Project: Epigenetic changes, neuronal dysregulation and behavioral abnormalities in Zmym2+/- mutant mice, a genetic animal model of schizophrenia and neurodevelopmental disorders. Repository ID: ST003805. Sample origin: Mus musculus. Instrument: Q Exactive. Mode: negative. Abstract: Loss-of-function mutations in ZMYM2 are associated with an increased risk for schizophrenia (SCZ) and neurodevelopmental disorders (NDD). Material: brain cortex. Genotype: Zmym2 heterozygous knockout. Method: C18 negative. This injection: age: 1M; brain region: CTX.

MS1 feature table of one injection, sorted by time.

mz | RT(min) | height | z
117.928 | 17.18 | 8.8e5 | -
130.041 | 17.18 | 5.8e5 | -
157.052 | 17.18 | 4.4e5 | -
139.015 | 17.18 | 3.9e5 | -
172.063 | 17.18 | 3.5e5 | -
121.029 | 17.18 | 3.5e5 | -
120.057 | 17.18 | 3.0e5 | -
149.988 | 17.19 | 8.6e5 | -
107.044 | 17.20 | 6.8e5 | -
145.052 | 17.20 | 6.3e5 | -
133.999 | 17.21 | 1.9e6 | -
146.011 | 17.21 | 1.1e6 | -
149.989 | 17.21 | 6.3e5 | -
146.011 | 17.23 | 1.0e6 | -
107.036 | 17.23 | 5.5e5 | -
90.009 | 17.25 | 8.3e5 | -
145.052 | 17.25 | 7.1e5 | -
116.025 | 17.25 | 4.6e5 | -
130.041 | 17.25 | 4.4e5 | -
107.044 | 17.25 | 3.8e5 | -
150.991 | 17.29 | 1.0e6 | -
83.025 | 17.30 | 7.7e5 | -
135.894 | 17.30 | 1.4e6 | -
149.988 | 17.30 | 7.0e5 | -
117.929 | 17.30 | 6.5e5 | -
135.894 | 17.32 | 1.7e6 | 1
117.929 | 17.32 | 7.8e5 | -
284.267 | 17.32 | 3.7e5 | -
149.988 | 17.32 | 8.5e5 | -
107.036 | 17.33 | 1.5e6 | -
107.044 | 17.33 | 7.7e5 | -
133.052 | 17.33 | 7.3e5 | 1
120.057 | 17.33 | 4.2e5 | -
92.025 | 17.33 | 3.7e5 | -
132.057 | 17.33 | 3.7e5 | -
118.041 | 17.33 | 3.0e5 | -
133.999 | 17.34 | 2.1e6 | -
107.036 | 17.34 | 1.4e6 | -
146.011 | 17.34 | 1.3e6 | -
150.991 | 17.34 | 1.2e6 | -
145.052 | 17.34 | 8.0e5 | -
83.025 | 17.34 | 1.1e6 | -
149.975 | 17.34 | 3.5e5 | -
131.036 | 17.35 | 1.6e6 | 1
130.041 | 17.35 | 6.1e5 | 1
157.052 | 17.35 | 5.1e5 | -
172.062 | 17.35 | 3.8e5 | -
133.999 | 17.39 | 2.7e6 | -
135.894 | 17.39 | 1.6e6 | -
150.991 | 17.39 | 1.3e6 | -
107.036 | 17.39 | 9.2e5 | -
121.029 | 17.39 | 4.9e5 | -
131.036 | 17.46 | 7.5e5 | -
130.041 | 17.46 | 3.7e5 | -
133.999 | 17.47 | 1.9e6 | -
135.894 | 17.47 | 1.4e6 | 1
149.975 | 17.47 | 3.9e5 | -
150.013 | 17.47 | 3.6e5 | -
106.041 | 17.47 | 2.3e6 | -
107.036 | 17.49 | 4.1e5 | -
133.999 | 17.51 | 2.2e6 | -
213.078 | 17.52 | 4.5e5 | -
131.036 | 17.53 | 1.4e6 | -
145.052 | 17.53 | 9.0e5 | -
130.041 | 17.53 | 5.4e5 | -
157.052 | 17.53 | 4.3e5 | -
90.009 | 17.53 | 3.9e5 | -
120.057 | 17.53 | 3.4e5 | -
133.052 | 17.53 | 3.4e5 | -
172.062 | 17.53 | 3.2e5 | -
118.041 | 17.53 | 3.2e5 | -
116.025 | 17.53 | 3.2e5 | -
465.303 | 17.54 | 3.3e5 | 1
133.999 | 17.56 | 1.7e6 | -
131.036 | 17.56 | 8.9e5 | -
145.052 | 17.56 | 6.2e5 | -
90.009 | 17.56 | 5.9e5 | -
133.052 | 17.56 | 3.5e5 | -
133.999 | 17.57 | 1.9e6 | -
131.036 | 17.58 | 2.2e6 | -
90.009 | 17.58 | 2.0e6 | -
107.036 | 17.58 | 1.6e6 | -
145.052 | 17.58 | 1.2e6 | -
116.025 | 17.58 | 1.0e6 | -
130.041 | 17.58 | 7.9e5 | -
92.025 | 17.58 | 6.0e5 | -
117.020 | 17.58 | 5.9e5 | -
141.020 | 17.58 | 5.0e5 | -
157.052 | 17.58 | 4.9e5 | -
91.030 | 17.58 | 4.3e5 | -
172.062 | 17.58 | 4.1e5 | -
118.041 | 17.58 | 4.0e5 | -
120.057 | 17.58 | 3.9e5 | -
155.036 | 17.58 | 3.6e5 | -
132.057 | 17.58 | 3.2e5 | -
133.052 | 17.58 | 4.7e5 | -
107.036 | 17.60 | 1.2e6 | -
107.036 | 17.64 | 2.0e6 | -
131.036 | 17.64 | 1.8e6 | -
149.989 | 17.64 | 7.4e5 | -
